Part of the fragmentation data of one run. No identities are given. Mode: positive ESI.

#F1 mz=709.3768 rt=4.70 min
# M/Z|Abundance
679.3660|1.00
695.5052|0.82
88.1134|0.71
89.1165|0.18
621.3114|0.11
695.3939|0.11
580.5410|0.07

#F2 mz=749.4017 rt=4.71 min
# M/Z|Abundance
709.4200|1.00
710.4230|0.98
129.1029|0.14
679.3732|0.07
749.4093|0.06

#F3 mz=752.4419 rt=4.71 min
# M/Z|Abundance
710.4196|1.00
709.4172|0.98
132.1382|0.70
752.4415|0.30
749.3959|0.07

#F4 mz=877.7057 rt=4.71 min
# M/Z|Abundance
709.4162|1.00
710.4191|0.93
752.4388|0.45
132.1380|0.35
679.3650|0.08
621.3041|0.06
622.3286|0.06
749.3926|0.05
695.4912|0.04
749.4265|0.04

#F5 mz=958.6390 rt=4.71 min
# M/Z|Abundance
709.4109|1.00
621.3115|0.94
710.4192|0.89
958.6439|0.66
338.3418|0.43
752.4427|0.37
509.1890|0.09
749.4145|0.06
565.2579|0.06
695.5156|0.04
132.1361|0.04
679.3762|0.04

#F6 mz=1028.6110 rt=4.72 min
# M/Z|Abundance
621.3113|1.00
638.3383|0.43
958.6465|0.17
710.4165|0.15
709.4196|0.14
1028.6116|0.14
338.3411|0.11
565.2451|0.08
752.4395|0.07
509.1841|0.05

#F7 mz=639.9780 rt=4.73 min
# M/Z|Abundance
623.3156|1.00
511.1912|0.30
567.2537|0.29
510.1887|0.20
622.3139|0.19
566.2512|0.11
455.1292|0.07
454.1266|0.06
336.1812|0.05

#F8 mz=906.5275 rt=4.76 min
# M/Z|Abundance
708.4166|1.00
906.5255|0.48
721.5172|0.41

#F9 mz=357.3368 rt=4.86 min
# M/Z|Abundance
339.3301|1.00
267.2680|0.13
339.1753|0.12
339.2652|0.08
339.2037|0.06
322.3189|0.06
292.9870|0.06
249.2607|0.05
139.1075|0.04
137.1301|0.04
149.1316|0.04

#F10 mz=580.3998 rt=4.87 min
# M/Z|Abundance
149.0230|1.00
419.3164|0.66
339.3269|0.22
275.1650|0.18
302.1454|0.12
301.1412|0.12
429.3055|0.08
580.3997|0.08
119.0846|0.07
293.1702|0.06
177.0900|0.06
295.2345|0.04
167.0304|0.04

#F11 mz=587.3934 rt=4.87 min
# M/Z|Abundance
587.3960|1.00
419.3190|0.33
149.0226|0.19
339.3292|0.13
580.3976|0.11
302.1413|0.07
275.1614|0.07
301.1433|0.07
580.5021|0.06
177.0936|0.05
580.4333|0.04
429.2877|0.04
302.1627|0.04
429.3099|0.04
563.3700|0.04
580.5422|0.03
293.1674|0.02
580.2935|0.02
419.2393|0.02
250.1747|0.02
235.2053|0.02
293.1839|0.02
580.4691|0.02
369.2795|0.02
357.1953|0.02
267.2632|0.01

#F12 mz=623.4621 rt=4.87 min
# M/Z|Abundance
592.4518|1.00
587.3945|0.24
567.2532|0.04
419.3172|0.04

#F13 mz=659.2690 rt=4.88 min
# M/Z|Abundance
592.4531|1.00
623.3154|0.69
659.2674|0.44
587.3914|0.23
567.2497|0.08
623.4709|0.07

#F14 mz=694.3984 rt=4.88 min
# M/Z|Abundance
679.3655|1.00
413.2674|0.17
694.4015|0.16
579.5317|0.09
301.1395|0.06
691.3986|0.04

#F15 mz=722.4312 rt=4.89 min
# M/Z|Abundance
679.3635|1.00
722.4314|0.46
694.4037|0.22
579.5373|0.16
102.1277|0.15
413.2651|0.12
621.3107|0.05
184.0725|0.05
694.5389|0.05

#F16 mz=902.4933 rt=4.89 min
# M/Z|Abundance
902.4949|1.00
671.5032|0.36
679.3644|0.32
856.5094|0.30
722.4250|0.26
717.4865|0.11
722.5307|0.11
207.9964|0.06
694.4001|0.06
579.5325|0.05
621.3141|0.04
695.5089|0.03
413.2665|0.02
694.5458|0.02
815.4781|0.02
184.0719|0.02
385.2647|0.02

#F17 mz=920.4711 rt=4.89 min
# M/Z|Abundance
902.4983|1.00
920.4720|0.26
679.3605|0.22
856.5170|0.17
717.4891|0.16
505.1957|0.16
671.5063|0.14
722.4291|0.13
207.9982|0.07
722.5307|0.06
833.4465|0.04

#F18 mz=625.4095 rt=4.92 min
# M/Z|Abundance
458.4199|1.00
625.4129|0.21
325.3109|0.17

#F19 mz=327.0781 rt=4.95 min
# M/Z|Abundance
149.0229|1.00
151.0275|0.61
150.0275|0.50
327.0789|0.15
207.0884|0.08
281.1649|0.07
251.0042|0.04

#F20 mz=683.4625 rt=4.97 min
# M/Z|Abundance
621.3106|1.00
509.1835|0.30
565.2473|0.21
683.4664|0.15
638.3404|0.14
453.1206|0.08
335.1793|0.04

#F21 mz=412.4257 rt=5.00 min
# M/Z|Abundance
354.3698|1.00
59.0617|0.16
366.2625|0.15
284.2941|0.12
395.3840|0.10
395.2614|0.09
149.0218|0.06
412.4286|0.06
366.3700|0.05
337.2268|0.05

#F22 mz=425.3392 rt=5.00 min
# M/Z|Abundance
354.3731|1.00
425.3423|0.27
366.2612|0.19
412.2986|0.15
284.2917|0.14
395.3853|0.13
395.2631|0.13
412.4170|0.10
366.3755|0.09
412.2766|0.08
59.0625|0.04
412.3325|0.04
149.0192|0.04

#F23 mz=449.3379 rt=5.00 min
# M/Z|Abundance
59.0629|1.00
449.3380|0.30
354.3740|0.26
425.3362|0.09
412.2944|0.07
366.2630|0.05

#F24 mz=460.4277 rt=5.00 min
# M/Z|Abundance
449.3403|1.00
354.3725|0.43
460.4238|0.33
425.3374|0.24
395.2672|0.14
366.2650|0.09
284.2918|0.06
412.2966|0.06
443.3434|0.05
449.4188|0.05
425.3752|0.04

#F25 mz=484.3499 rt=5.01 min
# M/Z|Abundance
478.3902|1.00
449.3391|0.88
460.4264|0.43
354.3737|0.21
425.3361|0.20
484.3518|0.20
478.4178|0.18
467.3170|0.16
354.3604|0.16
412.4066|0.11
435.3819|0.11
449.3890|0.09
478.3416|0.08
271.2782|0.08
412.3275|0.07
395.2486|0.07
284.2982|0.07
395.4054|0.06
467.4184|0.06
412.2816|0.05
366.2668|0.05

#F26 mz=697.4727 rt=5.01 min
# M/Z|Abundance
478.3899|1.00
449.3402|0.72
638.4524|0.68
619.3070|0.53
484.3425|0.46
619.2847|0.46
514.4655|0.45
425.3361|0.45
354.3740|0.45
636.4385|0.43
460.4287|0.42
636.3365|0.39
563.2465|0.23
636.5087|0.21
59.0623|0.19
636.4731|0.19
467.3194|0.18
638.4874|0.15
460.3604|0.13
366.2620|0.13
281.1253|0.10
636.2751|0.10
417.3842|0.09
484.5334|0.09
257.1868|0.09
146.9788|0.08
131.0836|0.08
366.3808|0.07
341.0847|0.07
419.3489|0.06
484.3014|0.06
563.2094|0.06
484.2627|0.06
467.3916|0.06
412.2848|0.05
269.1820|0.05

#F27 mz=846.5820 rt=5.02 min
# M/Z|Abundance
697.5218|1.00
702.5057|0.65
184.0730|0.26
638.4518|0.24
478.3895|0.21
619.2943|0.20
449.3419|0.14
514.4635|0.13
460.4250|0.11
636.4340|0.05
413.2610|0.05
484.3464|0.05
414.2662|0.04
425.3375|0.04
354.3697|0.04

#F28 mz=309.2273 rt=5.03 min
# M/Z|Abundance
149.0230|1.00
309.2262|0.12
59.0525|0.10
205.0088|0.08
170.1148|0.08
121.0332|0.07
205.0805|0.06

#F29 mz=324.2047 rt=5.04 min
# M/Z|Abundance
149.0222|1.00
205.0841|0.18
313.1392|0.16
59.0516|0.08
307.2173|0.08
313.1849|0.07
115.0727|0.06
309.2237|0.06
324.2052|0.05
289.2028|0.05
247.1522|0.05

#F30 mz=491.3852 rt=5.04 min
# M/Z|Abundance
149.0226|1.00
59.0627|0.44
391.2863|0.42
491.3912|0.25
429.2364|0.14
279.1565|0.12
167.0324|0.09

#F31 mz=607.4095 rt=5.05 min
# M/Z|Abundance
149.0223|1.00
391.2846|0.91
491.3802|0.68
279.1597|0.30
59.0624|0.26
607.4119|0.21
429.2360|0.21
429.3140|0.12
167.0298|0.10
491.4586|0.09
357.3184|0.08
429.2551|0.08
474.3333|0.07
491.3046|0.07
429.1757|0.07
491.3182|0.06
547.5383|0.05
429.2743|0.05
412.3878|0.04
209.0807|0.04
362.1758|0.04
149.0923|0.04

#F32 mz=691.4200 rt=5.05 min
# M/Z|Abundance
653.4445|1.00
519.3638|0.78
670.4691|0.62
385.2947|0.57
413.2657|0.55
501.3564|0.35
239.2364|0.22
691.4135|0.20
301.1397|0.18
391.2871|0.10
491.3868|0.07
607.3875|0.06
119.0842|0.04
367.2858|0.04

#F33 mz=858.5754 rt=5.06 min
# M/Z|Abundance
858.5663|1.00
722.5318|0.24
673.5182|0.24
711.4954|0.20
623.5013|0.10
808.5099|0.10
59.0635|0.04
722.4356|0.04
653.4396|0.02
184.0724|0.02
670.4784|0.01
413.2656|0.01

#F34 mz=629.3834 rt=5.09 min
# M/Z|Abundance
433.3293|1.00
301.1415|0.73
383.3295|0.58
149.0222|0.28
464.3758|0.25
415.2731|0.17
350.3445|0.14
59.0640|0.13
289.1774|0.09
629.3875|0.08
464.4309|0.08
383.2377|0.06
433.3759|0.06
580.5127|0.06
383.2847|0.06
433.4034|0.05
273.1785|0.05
415.2253|0.05
171.1413|0.05
433.2264|0.04
433.2617|0.04

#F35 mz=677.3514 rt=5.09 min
# M/Z|Abundance
675.5386|1.00
184.0727|0.76
433.3351|0.14
301.1413|0.08
675.4557|0.08
383.3318|0.08
677.3443|0.06
464.3768|0.05
629.4944|0.04
675.4141|0.04

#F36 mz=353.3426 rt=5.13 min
# M/Z|Abundance
340.3569|1.00
149.0226|0.07
69.0714|0.06

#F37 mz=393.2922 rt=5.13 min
# M/Z|Abundance
352.3567|1.00
340.3556|0.79
353.3581|0.57
149.0217|0.54
150.0253|0.48
151.0275|0.32
393.2888|0.23
169.0366|0.06
281.1642|0.06
168.0361|0.04
353.2375|0.04
167.0348|0.04

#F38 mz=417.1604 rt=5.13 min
# M/Z|Abundance
352.3563|1.00
340.3577|0.89
149.0225|0.60
150.0257|0.59
353.3571|0.53
393.2908|0.45
151.0277|0.30
417.1595|0.18
393.3409|0.12
168.0372|0.11
393.2058|0.10
167.0325|0.08
352.2211|0.07
169.0361|0.06
352.2802|0.06
280.1676|0.05
353.2384|0.05
340.2240|0.05
285.1585|0.04
352.1769|0.04

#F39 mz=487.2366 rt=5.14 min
# M/Z|Abundance
352.3572|1.00
340.3568|0.92
417.1588|0.72
353.3545|0.58
149.0205|0.30
393.2879|0.25
417.2471|0.23
151.0273|0.21
150.0249|0.20
487.2406|0.18
393.3049|0.14
393.3363|0.13
147.1139|0.11
335.1862|0.10
361.0890|0.10
353.3291|0.09
165.0311|0.09
169.0385|0.08
167.0335|0.08
59.0626|0.08
168.0389|0.08
281.1637|0.07
353.2152|0.07
229.0036|0.06
352.2331|0.05
393.2414|0.05
281.1790|0.05
280.1658|0.05
147.0180|0.05
417.3730|0.05
393.3625|0.04

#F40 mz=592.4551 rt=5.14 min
# M/Z|Abundance
592.4502|1.00
417.1599|0.12
352.3566|0.11
340.3604|0.09
353.3628|0.05
393.2926|0.05
487.2442|0.04
361.0919|0.02
417.2392|0.02
165.0322|0.01
417.3582|0.01
335.1712|0.01
150.0243|0.01
417.2879|0.01
149.0258|0.01
418.3154|0.01
487.4179|0.01
487.4567|0.01
487.3618|0.01
151.0271|0.01
393.3846|0.01
281.1732|0.01
352.2635|0.01
352.2166|0.01
167.0337|0.01
147.0208|0.01
487.3860|0.01
352.2373|0.01
305.0249|0.01
229.0010|0.01
360.2369|0.01
534.3641|0.01
400.3594|0.01

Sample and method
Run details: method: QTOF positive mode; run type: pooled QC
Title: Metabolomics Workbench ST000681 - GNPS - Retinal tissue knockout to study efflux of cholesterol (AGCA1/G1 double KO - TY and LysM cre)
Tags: Metabolomics Workbench, ST000681, MS analysis
MassIVE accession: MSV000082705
